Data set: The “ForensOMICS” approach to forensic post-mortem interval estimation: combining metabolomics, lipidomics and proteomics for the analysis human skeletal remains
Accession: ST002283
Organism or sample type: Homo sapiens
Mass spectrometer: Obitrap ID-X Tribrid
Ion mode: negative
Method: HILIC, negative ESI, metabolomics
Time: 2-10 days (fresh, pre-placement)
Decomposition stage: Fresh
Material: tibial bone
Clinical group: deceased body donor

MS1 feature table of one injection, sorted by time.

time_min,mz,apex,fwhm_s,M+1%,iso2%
10.37,406.269,2.2e5,10,-,-
10.37,912.603,2.0e5,19,66,38
10.37,791.605,2.0e5,41,-,-
10.37,865.587,1.8e5,21,64,-
10.37,1060.828,1.1e5,18,69,-
10.37,416.282,8.9e4,32,-,-
10.37,757.461,7.1e4,45,-,-
10.37,777.589,6.8e4,16,72,29
10.37,1044.700,6.7e4,9,-,-
10.37,1103.875,6.4e4,16,57,-
10.37,956.761,5.8e4,13,-,-
10.37,704.654,5.5e4,4,38,-
10.37,1065.837,4.3e4,13,-,-
10.37,941.854,4.2e4,6,-,-
10.37,735.543,4.1e4,18,-,-
10.37,570.337,4.1e4,18,-,-
10.38,717.565,6.3e4,9,-,-
10.39,652.623,1.6e5,5,53,-
10.39,726.659,1.3e5,5,51,-
10.39,834.654,1.2e5,41,-,-
10.39,823.540,7.4e4,21,-,-
10.39,1013.799,5.7e4,23,-,-
10.39,793.608,5.5e4,23,-,-
10.40,446.261,5.6e4,16,-,-
10.40,968.212,5.4e4,7,-,-
10.40,951.404,5.1e4,8,-,-
10.40,981.673,4.5e4,19,-,-
10.41,984.761,1.6e5,49,-,-
10.41,756.670,1.0e5,4,59,-
10.41,1027.739,6.6e4,6,-,-
10.43,957.647,4.5e4,30,-,-
10.43,1192.925,4.2e4,15,-,-
10.44,648.625,2.2e5,4,53,18
10.44,692.617,7.1e4,6,49,-
10.44,764.624,6.3e4,4,-,-
10.44,724.644,6.1e4,3,62,-
10.44,835.652,5.5e4,19,-,-
10.44,942.809,4.5e4,5,-,-
10.44,761.614,4.4e4,5,-,-
10.45,699.836,1.1e5,4,-,-
10.45,689.488,1.1e5,4,-,-
10.45,690.480,5.3e4,4,-,-
10.45,700.850,5.1e4,4,-,-
10.45,1028.742,4.3e4,10,-,-
10.45,694.848,4.3e4,4,-,-
10.46,788.641,6.8e4,6,-,-
10.47,986.770,1.8e5,24,-,-
10.47,694.577,1.5e5,5,46,-
10.47,733.644,1.3e5,4,46,-
10.47,824.591,1.2e5,5,67,22
10.47,707.611,4.6e4,4,-,-
10.47,922.744,4.2e4,8,-,-
10.48,1021.824,2.3e5,15,65,30
10.48,698.645,8.8e4,5,-,-
10.48,972.659,8.0e4,19,-,-
10.48,995.808,7.5e4,11,64,-
10.48,759.612,6.7e4,9,-,-
10.48,760.613,6.0e4,7,-,-
10.48,896.581,4.9e4,20,-,-
10.48,747.597,4.4e4,17,-,-
10.48,1191.922,4.4e4,14,-,-
10.48,830.608,4.3e4,5,-,-
10.48,824.542,5.5e4,19,51,-
10.48,1012.793,4.1e4,4,-,-
10.52,692.654,6.7e4,4,41,-
10.52,677.549,5.5e4,5,39,-
10.53,917.742,1.2e5,12,60,-
10.56,943.757,1.8e5,9,68,24
10.57,666.638,4.8e4,5,59,-
10.61,766.690,8.3e4,6,54,22
10.61,698.620,8.7e4,4,59,44
10.61,974.770,6.7e4,11,-,-
10.63,686.619,5.0e4,4,55,-
10.65,973.767,7.7e4,11,-,-
10.65,1012.787,3.9e4,19,-,-
10.66,740.675,1.7e5,4,55,14
10.66,899.707,9.6e4,12,57,41
10.67,770.685,6.9e4,4,49,-
10.67,839.615,4.5e4,21,-,-
10.67,982.796,4.0e4,13,46,-
10.68,847.667,7.1e4,40,-,-
10.68,738.659,6.4e4,5,46,-
10.71,798.508,5.9e4,51,-,-
10.77,965.791,6.3e4,20,64,-
10.83,978.758,1.5e5,17,-,-
10.83,989.793,1.4e5,40,-,-
10.83,831.653,4.0e4,18,-,-
10.85,797.506,8.8e4,82,-,-
10.89,949.767,8.0e4,14,-,-
10.89,939.742,3.9e4,11,42,-
10.91,754.690,6.2e4,6,50,-
10.91,945.772,5.2e4,14,60,-
10.92,784.701,1.2e5,5,40,13
10.92,680.654,9.6e4,5,54,16
10.92,950.771,5.4e4,14,-,-
10.92,833.562,5.0e4,29,-,-
10.98,712.635,9.7e4,5,39,39
10.98,877.552,6.3e4,37,-,-
11.02,356.922,5.2e4,161,-,-
11.03,831.561,1.7e5,56,56,-
